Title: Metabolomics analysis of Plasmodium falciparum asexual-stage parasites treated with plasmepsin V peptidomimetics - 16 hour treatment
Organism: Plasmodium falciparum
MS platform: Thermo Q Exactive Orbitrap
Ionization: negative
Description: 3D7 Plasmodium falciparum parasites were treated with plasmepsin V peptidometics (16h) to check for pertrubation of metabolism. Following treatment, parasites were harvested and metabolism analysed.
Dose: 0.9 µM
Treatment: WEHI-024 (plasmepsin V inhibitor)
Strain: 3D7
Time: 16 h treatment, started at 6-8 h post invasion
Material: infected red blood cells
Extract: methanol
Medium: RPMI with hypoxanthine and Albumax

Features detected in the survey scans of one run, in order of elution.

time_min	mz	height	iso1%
8.09	643.798	1.4e5	-
8.09	749.764	1.1e5	-
8.09	228.901	1.0e5	-
8.10	303.909	1.7e5	-
8.10	716.789	1.5e5	-
8.10	719.264	1.1e5	-
8.10	614.802	1.0e5	-
8.10	822.753	9.6e4	-
8.12	732.094	1.9e5	-
8.12	666.282	1.5e5	-
8.12	188.916	1.3e5	-
8.12	864.732	1.1e5	-
8.13	557.843	8.9e4	-
8.15	707.772	1.4e5	-
8.15	168.962	1.2e5	-
8.15	984.175	8.3e4	-
8.15	876.695	7.8e4	-
8.15	783.465	6.6e4	-
8.17	760.754	1.8e5	-
8.17	124.972	1.7e5	-
8.17	825.228	9.8e4	-
8.17	811.761	8.2e4	-
8.18	580.313	9.5e4	-
8.18	100.978	9.4e4	-
8.18	754.419	8.9e4	-
8.18	1049.989	8.6e4	-
8.18	1089.639	8.3e4	-
8.18	547.827	7.6e4	-
8.20	838.059	1.3e5	-
8.20	719.765	1.1e5	-
8.21	1098.655	1.6e5	-
8.21	621.816	1.5e5	-
8.21	100.002	1.2e5	-
8.21	100.997	1.1e5	-
8.21	142.982	9.7e4	-
8.21	762.484	8.0e4	-
8.23	245.129	2.9e5	-
8.23	116.929	2.6e5	-
8.23	397.985	1.2e5	-
8.23	813.736	1.1e5	-
8.23	437.976	7.1e4	-
8.24	696.776	2.0e5	-
8.24	270.038	1.9e5	-
8.24	146.980	1.3e5	-
8.24	122.950	1.1e5	-
8.24	694.809	9.6e4	-
8.26	188.911	2.6e5	-
8.26	228.975	1.5e5	-
8.26	310.031	1.4e5	-
8.28	167.961	2.2e5	-
8.28	188.906	2.2e5	-
8.28	228.888	1.9e5	-
8.28	226.049	1.5e5	-
8.28	732.429	1.3e5	-
8.28	332.013	1.2e5	-
8.28	864.732	1.2e5	-
8.28	792.244	9.7e4	-
8.28	294.842	8.9e4	-
8.29	188.968	2.1e5	-
8.29	228.969	1.6e5	-
8.29	950.691	1.6e5	-
8.29	122.983	1.3e5	-
8.29	351.094	1.2e5	-
8.29	269.928	9.3e4	-
8.29	599.834	8.8e4	-
8.29	294.959	7.7e4	-
8.29	206.982	5.2e4	-
8.31	122.952	1.8e5	-
8.31	100.974	1.3e5	-
8.31	719.765	9.9e4	-
8.31	873.671	9.4e4	-
8.32	507.835	2.0e5	-
8.32	780.763	1.3e5	-
8.32	736.799	1.1e5	-
8.34	453.850	2.6e5	-
8.34	100.979	1.2e5	-
8.34	738.112	1.2e5	-
8.34	100.993	9.4e4	-
8.34	747.790	9.0e4	-
8.34	845.231	6.8e4	-
8.34	272.018	6.2e4	-
8.35	663.807	1.4e5	-
8.35	102.990	1.3e5	-
8.35	334.918	7.3e4	-
8.37	515.849	1.5e5	-
8.37	314.918	1.4e5	-
8.37	206.913	8.6e4	-
8.39	313.918	2.2e5	-
8.39	473.859	1.7e5	-
8.39	822.755	8.8e4	-
8.39	630.836	7.8e4	-
8.40	686.280	1.2e5	-
8.40	122.986	1.0e5	-
8.40	100.999	7.1e4	-
8.40	144.955	6.2e4	-
8.40	103.412	5.3e4	-
8.42	188.922	2.3e5	-
8.42	100.979	9.3e4	-
8.42	866.719	8.9e4	-
8.43	1142.616	8.0e4	-
8.45	897.709	2.5e5	-
8.47	431.868	2.2e5	-
8.47	122.977	1.6e5	-
8.47	855.726	1.1e5	-
8.47	633.297	1.0e5	-
8.47	132.013	8.9e4	-
8.48	908.709	3.1e5	-
8.48	860.050	1.4e5	-
8.48	122.958	1.4e5	-
8.48	944.025	1.2e5	-
8.48	732.431	9.6e4	-
8.48	979.344	7.8e4	-
8.48	119.050	7.8e4	-
8.50	207.953	3.4e5	-
8.50	560.317	9.5e4	-
8.51	610.826	9.7e4	-
8.51	486.855	8.1e4	-
8.53	877.710	2.8e5	-
8.53	188.911	1.3e5	-
8.53	228.976	6.7e4	-
8.54	195.033	8.6e4	-
8.56	188.925	2.3e5	-
8.56	185.082	1.1e5	-
8.56	379.889	1.0e5	-
8.56	1049.986	7.4e4	-
8.56	769.772	7.1e4	-
8.58	526.834	2.0e5	-
8.58	707.771	1.5e5	-
8.58	122.977	1.3e5	-
8.58	747.789	1.1e5	-
8.59	185.971	2.5e5	-
8.59	789.406	1.9e5	-
8.59	256.236	8.8e4	-
8.59	557.294	7.9e4	-
8.59	652.816	7.8e4	-
8.61	325.904	8.9e4	-
8.61	630.834	7.0e4	-
8.61	339.200	6.7e4	-
8.61	984.176	5.5e4	-
8.62	654.789	2.7e5	-
8.62	249.055	2.2e5	-
8.62	105.936	9.5e4	-
8.62	738.112	7.0e4	-
8.64	188.954	2.0e5	-
8.65	495.293	1.1e5	-
8.65	730.786	8.2e4	-
8.67	758.782	1.3e5	-
8.67	719.765	1.2e5	-
8.67	966.015	8.5e4	-
8.67	878.212	8.1e4	-
8.67	661.452	6.5e4	-
8.69	741.504	1.2e5	-
8.69	803.071	7.2e4	-
8.70	273.925	1.0e5	-
8.70	683.775	9.1e4	-
8.70	284.267	7.6e4	-
8.70	898.210	7.5e4	-
8.70	792.746	6.9e4	-
8.72	101.989	1.6e5	-
8.72	822.755	7.2e4	-
8.73	674.799	1.4e5	-
8.73	122.983	1.3e5	-
8.75	228.969	1.2e5	-
8.75	100.979	1.0e5	-
8.75	91.639	8.3e4	-
8.75	557.294	7.7e4	-
8.75	853.756	6.9e4	-
8.77	515.850	1.2e5	-
8.77	1116.639	9.2e4	-
8.78	188.911	1.9e5	-
8.78	526.839	1.6e5	-
8.78	312.011	1.5e5	-
8.78	228.895	1.4e5	-
8.78	666.282	1.4e5	-
8.78	100.975	1.0e5	-
8.78	730.787	9.0e4	-
8.80	696.777	2.2e5	-
8.80	208.954	2.2e5	-
8.80	1003.672	1.0e5	-
8.80	739.762	7.9e4	-
8.80	580.813	7.5e4	-
8.81	895.370	1.3e5	-
8.81	661.452	7.6e4	-
8.83	970.691	1.4e5	-
8.83	864.727	1.1e5	-
8.83	116.934	9.5e4	-
8.83	686.781	7.6e4	-
8.84	122.976	1.1e5	-
8.86	780.762	1.3e5	-
8.86	633.178	7.9e4	-
8.88	754.085	1.9e5	-
8.88	228.913	9.1e4	-
8.88	560.818	7.3e4	-
8.89	368.885	1.8e5	-
8.89	838.062	1.3e5	-
8.89	769.772	9.2e4	-
8.89	141.982	8.7e4	-
8.89	739.263	8.2e4	-
8.89	652.790	7.2e4	-
8.91	760.756	1.3e5	-
